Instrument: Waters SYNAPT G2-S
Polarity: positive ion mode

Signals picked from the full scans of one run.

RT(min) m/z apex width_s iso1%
8.31 652.8771 1.4e3 26 -
8.31 463.1450 1.3e3 21 -
8.31 475.9315 1.2e3 26 -
8.31 762.3974 1.2e3 29 -
8.31 741.2013 1.1e3 29 -
8.37 612.3040 9.0e3 14 -
8.37 182.0810 8.7e3 17 -
8.37 289.1792 8.4e3 21 -
8.37 118.0653 8.2e3 17 -
8.37 185.9599 7.2e3 42 -
8.37 469.1814 6.2e3 21 -
8.37 191.1066 5.3e3 21 -
8.37 271.1681 4.0e3 17 -
8.37 453.2074 3.1e3 17 -
8.37 620.9273 2.5e3 29 -
8.37 562.3228 2.3e3 29 -
8.37 144.0481 1.7e3 17 -
8.37 350.9261 1.6e3 26 -
8.37 638.9013 1.5e3 26 -
8.37 226.1797 1.2e3 46 -
8.37 767.9297 1.0e3 26 -
8.37 536.2675 1.0e3 34 -
8.45 301.1499 9.4e3 17 -
8.45 385.2799 5.3e3 16 -
8.45 292.2016 5.1e3 33 -
8.45 473.9341 4.7e3 37 -
8.45 451.9530 4.4e3 29 -
8.45 310.9658 4.2e3 33 -
8.45 273.0060 3.8e3 30 -
8.45 189.1339 3.6e3 59 -
8.45 435.9790 3.5e3 38 -
8.45 169.9862 3.2e3 37 -
8.45 171.1493 2.6e3 17 -
8.45 804.2732 2.5e3 29 -
8.45 112.1121 2.4e3 17 -
8.45 129.1387 2.3e3 29 -
8.45 598.9491 2.2e3 26 -
8.45 242.1586 2.1e3 29 -
8.45 374.2313 2.0e3 17 -
8.45 457.9588 2.0e3 26 -
8.45 122.0714 1.8e3 21 -
8.45 230.2474 1.3e3 42 -
8.45 566.2382 1.2e3 26 -
8.52 205.0679 8.9e3 21 -
8.52 421.1831 7.1e3 21 -
8.52 556.2617 7.0e3 30 -
8.52 108.0115 6.1e3 21 -
8.52 255.1449 5.5e3 16 -
8.52 641.3088 5.0e3 42 -
8.52 308.2177 5.0e3 30 -
8.52 506.2057 4.1e3 16 -
8.52 826.9985 3.5e3 16 -
8.52 834.2367 3.4e3 50 -
8.52 833.0133 2.3e3 26 -
8.52 317.2177 1.9e3 30 -
8.52 203.1497 1.7e3 30 -
8.58 539.0178 1.0e4 21 -
8.58 482.1998 8.9e3 21 -
8.58 132.1022 8.9e3 21 -
8.58 273.0175 7.2e3 12 -
8.58 294.1517 6.5e3 16 -
8.58 523.0459 6.2e3 25 -
8.58 212.1279 6.1e3 25 -
8.58 344.0322 6.0e3 38 -
8.58 148.0040 5.5e3 17 -
8.58 651.3434 5.4e3 12 -
8.58 664.0271 5.3e3 17 -
8.58 411.1627 4.4e3 39 -
8.58 383.2274 4.3e3 16 -
8.58 452.1897 4.0e3 16 -
8.58 497.2331 3.5e3 37 -
8.66 617.3600 1.1e4 17 37
8.66 148.0968 7.1e3 21 -
8.66 371.1313 6.0e3 30 -
8.66 520.3367 5.9e3 39 -
8.66 524.3686 5.4e3 39 -
8.66 308.0902 4.9e3 26 -
8.66 819.3938 4.8e3 21 -
8.66 381.1838 4.7e3 17 -
8.66 472.1784 4.2e3 30 -
8.66 215.1026 4.1e3 47 -
8.66 123.0547 3.5e3 30 -
8.66 549.2386 3.4e3 22 -
8.66 426.1716 3.4e3 21 -
8.66 522.3523 3.3e3 47 -
8.66 197.0920 2.8e3 51 -
8.66 806.5663 2.7e3 21 -
8.66 826.2619 2.7e3 42 -
8.66 758.5660 2.2e3 33 -
8.72 227.1026 1.2e4 17 -
8.72 310.1281 1.0e4 30 33
8.72 206.1023 8.3e3 22 -
8.72 184.0737 8.0e3 26 -
8.72 687.3091 5.8e3 21 -
8.72 292.1173 5.3e3 26 -
8.72 568.3383 4.6e3 25 -
8.72 551.2972 4.5e3 42 -
8.72 173.0923 4.5e3 42 -
8.72 188.0916 4.4e3 26 -
8.72 544.3363 4.0e3 34 -
